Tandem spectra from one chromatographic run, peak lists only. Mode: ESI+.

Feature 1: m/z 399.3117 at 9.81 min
TOP (> 60 %) | 399.3083
MID (5–25 %) | 215.1231 252.1816 331.0128 337.0797 337.9402 375.8983 397.2943
LOW (≤ 5 %) | 144.8333 163.0691

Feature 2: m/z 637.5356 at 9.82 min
TOP (> 60 %) | 637.5346
HIGH (25–60 %) | 635.4995
MID (5–25 %) | 177.1527 337.1078 447.2779 635.3682
LOW (≤ 5 %) | 99.0821 278.9871 292.2136 313.1903 325.1560 325.2101 326.8840 337.0640 388.2019 389.2556 485.2918 621.5251

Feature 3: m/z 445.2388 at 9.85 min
TOP (> 60 %) | 389.1860 443.3253
HIGH (25–60 %) | 255.0046 315.0373 315.0597 333.1108 345.1757 369.9808 404.9838 430.2990 431.4042 443.2777
MID (5–25 %) | 160.1256 289.1257 442.0858 443.6552

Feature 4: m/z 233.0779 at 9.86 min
TOP (> 60 %) | 233.0760
LOW (≤ 5 %) | 231.1360

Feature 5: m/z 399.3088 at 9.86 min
TOP (> 60 %) | 83.0885 97.0761 135.0064 337.0786 339.1179
HIGH (25–60 %) | 157.9751 396.4613 397.2445 397.2959

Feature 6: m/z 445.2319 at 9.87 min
TOP (> 60 %) | 445.2265
HIGH (25–60 %) | 389.1780 443.3270
MID (5–25 %) | 179.0761 233.0725 259.0391 259.7344 268.9686 315.0885 333.1076 337.1183 343.1602 387.2914 389.3087 390.0853 441.9976 443.2679
LOW (≤ 5 %) | 182.7872

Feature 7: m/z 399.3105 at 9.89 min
TOP (> 60 %) | 399.3071
HIGH (25–60 %) | 397.3084
MID (5–25 %) | 217.0940 229.1434 233.0875 261.0957 262.0990 337.1055 397.0511 397.3868
LOW (≤ 5 %) | 147.0607

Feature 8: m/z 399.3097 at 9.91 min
TOP (> 60 %) | 399.3046
HIGH (25–60 %) | 337.0996
MID (5–25 %) | 97.0990 112.1241 115.9603 249.9027 262.1223 297.3252 307.2353 326.9208 345.1381 352.2433 397.2956
LOW (≤ 5 %) | 201.0642 261.1186

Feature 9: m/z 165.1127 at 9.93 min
TOP (> 60 %) | 165.1116
MID (5–25 %) | 125.0793

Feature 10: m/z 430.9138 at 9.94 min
TOP (> 60 %) | 226.9538
MID (5–25 %) | 90.9739 158.9432 158.9722 226.9136 227.1294 280.8786 294.9543 295.9351 350.1011 362.9207 365.0904 365.1256 394.1196 430.9127
LOW (≤ 5 %) | 229.8637

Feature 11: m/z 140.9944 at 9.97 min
TOP (> 60 %) | 96.9733 97.9724 113.9641 131.9761
HIGH (25–60 %) | 95.0854 99.9881 100.9313 105.9616 108.9363 115.9851 118.9680 120.9595 128.9512 130.0496 130.9650 131.9527 132.9558 135.9438

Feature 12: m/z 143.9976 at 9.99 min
TOP (> 60 %) | 121.9658
HIGH (25–60 %) | 117.9828 122.0234 132.9707
MID (5–25 %) | 92.9415 97.9940 114.9586 115.9512 116.9721 117.9242 120.9828 124.9268 133.9525 135.9685 141.9727

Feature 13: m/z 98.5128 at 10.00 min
TOP (> 60 %) | 98.5136
HIGH (25–60 %) | 98.9639

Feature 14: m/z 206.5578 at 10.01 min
TOP (> 60 %) | 105.0315 143.9911 162.0088
HIGH (25–60 %) | 125.9885
MID (5–25 %) | 84.9457 84.9635 143.9424 147.1074 148.0865 149.0695 160.9787 163.0605 166.9919 195.0527 200.9542 203.0610

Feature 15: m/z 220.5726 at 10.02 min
TOP (> 60 %) | 105.0346
HIGH (25–60 %) | 120.9756 217.0712
MID (5–25 %) | 130.9754 162.9267 164.9722 182.9702 193.1270 194.1369 212.9664 212.9808 215.0139 217.0012 218.0310

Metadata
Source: Homo sapiens
Acquired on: maXis
Preparation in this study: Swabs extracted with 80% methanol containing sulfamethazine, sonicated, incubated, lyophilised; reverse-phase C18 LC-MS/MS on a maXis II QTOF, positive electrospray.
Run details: clinical group: deceased; material: skin swab; treatment: decomposition of donor body outdoors; method: reverse phase C18, positive ESI, maXis II; extract: 80% methanol
Data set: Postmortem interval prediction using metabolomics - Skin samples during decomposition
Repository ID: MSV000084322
